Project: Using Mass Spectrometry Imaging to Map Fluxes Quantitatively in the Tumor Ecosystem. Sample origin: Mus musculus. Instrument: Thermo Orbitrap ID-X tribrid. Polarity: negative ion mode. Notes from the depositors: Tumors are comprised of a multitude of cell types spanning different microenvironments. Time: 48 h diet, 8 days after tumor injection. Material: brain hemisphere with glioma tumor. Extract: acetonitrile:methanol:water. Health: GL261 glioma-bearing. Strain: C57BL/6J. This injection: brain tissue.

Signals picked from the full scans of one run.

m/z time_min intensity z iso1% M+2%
105.044 1.08 8.1e3 - - -
125.024 1.08 8.1e3 - - -
111.009 1.08 7.3e3 - - -
181.051 1.08 6.8e3 - - -
98.025 1.08 6.6e3 - - -
127.040 1.08 6.3e3 - - -
142.051 1.08 5.7e3 - - -
229.072 1.08 5.6e3 - - -
132.929 1.08 5.5e3 - - -
129.019 1.08 5.3e3 - - -
139.004 1.08 5.1e3 - - -
117.019 1.08 4.8e3 - - -
161.045 1.08 4.3e3 - - -
179.057 1.08 3.6e3 - - -
79.957 1.08 3.6e3 - - -
141.019 1.08 3.5e3 - - -
96.970 1.11 1.1e4 - - -
105.936 1.11 7.9e3 - - -
214.833 1.11 7.3e3 - - -
212.835 1.11 6.1e3 - - -
128.035 1.14 3.1e4 - - -
172.958 1.14 1.4e4 - - -
90.027 1.14 1.4e4 - - -
187.039 1.14 4.8e3 - - -
187.072 1.14 4.3e3 - - -
221.012 1.14 2.8e3 - - -
167.058 1.14 2.3e3 - - -
89.018 1.14 2.2e3 - - -
89.003 1.14 1.8e3 - - -
154.947 1.17 3.2e4 - - -
270.976 1.17 1.3e4 - - -
288.986 1.17 5.5e3 - - -
155.947 1.17 3.8e3 - - -
269.979 1.17 2.8e3 - - -
192.911 1.17 2.4e3 - - -
114.020 1.17 2.2e3 - - -
764.527 1.17 2.1e3 - - -
245.043 1.17 2.0e3 - - -
348.952 1.17 1.8e3 - - -
151.026 1.17 1.4e3 - - -
830.595 1.17 1.4e3 - - -
746.516 1.21 7.0e3 - - -
843.562 1.21 5.3e3 - - -
100.986 1.21 3.3e3 - - -
173.957 1.21 2.7e3 - - -
89.941 1.21 2.5e3 - - -
722.515 1.21 2.3e3 1 50 -
168.050 1.21 2.3e3 - - -
208.935 1.21 2.1e3 - - -
87.004 1.21 1.9e3 - - -
256.086 1.21 1.6e3 - - -
855.593 1.21 1.5e3 - - -
73.029 1.21 1.5e3 - - -
287.990 1.21 1.4e3 - - -
210.932 1.21 1.4e3 - - -
108.996 1.24 2.1e4 - - -
235.954 1.24 1.8e4 - - -
194.940 1.24 2.0e3 - - -
775.548 1.24 2.0e3 - - -
414.876 1.24 1.6e3 - - -
74.025 1.24 1.6e3 - - -
237.950 1.24 1.5e3 - - -
158.054 1.24 1.4e3 - - -
834.530 1.27 2.9e4 1 47 15
866.558 1.27 8.2e3 - - -
870.580 1.27 6.0e3 - - -
232.925 1.27 4.8e3 - - -
791.546 1.27 4.4e3 - - -
172.955 1.27 3.7e3 - - -
255.229 1.27 3.2e3 - - -
767.542 1.27 2.3e3 - - -
236.953 1.27 2.1e3 - - -
786.531 1.27 1.7e3 1 46 -
91.176 1.27 1.6e3 - - -
838.563 1.27 1.6e3 - - -
144.975 1.27 1.6e3 - - -
313.931 1.27 1.4e3 - - -
887.558 1.27 1.4e3 - - -
76.012 1.30 1.5e4 - - -
195.906 1.30 5.6e3 - - -
76.012 1.30 3.1e3 - - -
847.593 1.30 3.0e3 - - -
805.575 1.30 3.0e3 - - -
273.883 1.30 1.7e3 - - -
765.527 1.30 1.6e3 - - -
849.597 1.30 1.6e3 - - -
116.959 1.30 1.5e3 - - -
118.927 1.30 1.5e3 - - -
93.019 1.30 1.4e3 - - -
834.580 1.30 1.3e3 1 52 -
95.980 1.33 2.2e4 - - -
272.883 1.33 8.6e3 - - -
186.973 1.33 2.2e3 - - -
335.902 1.33 1.5e3 - - -
834.589 1.33 1.4e3 1 49 -
93.001 1.36 8.7e3 - - -
804.579 1.39 3.0e3 - - -
89.015 1.39 1.3e3 - - -
129.019 1.43 2.7e4 1 5 -
117.929 1.43 8.3e3 - - -
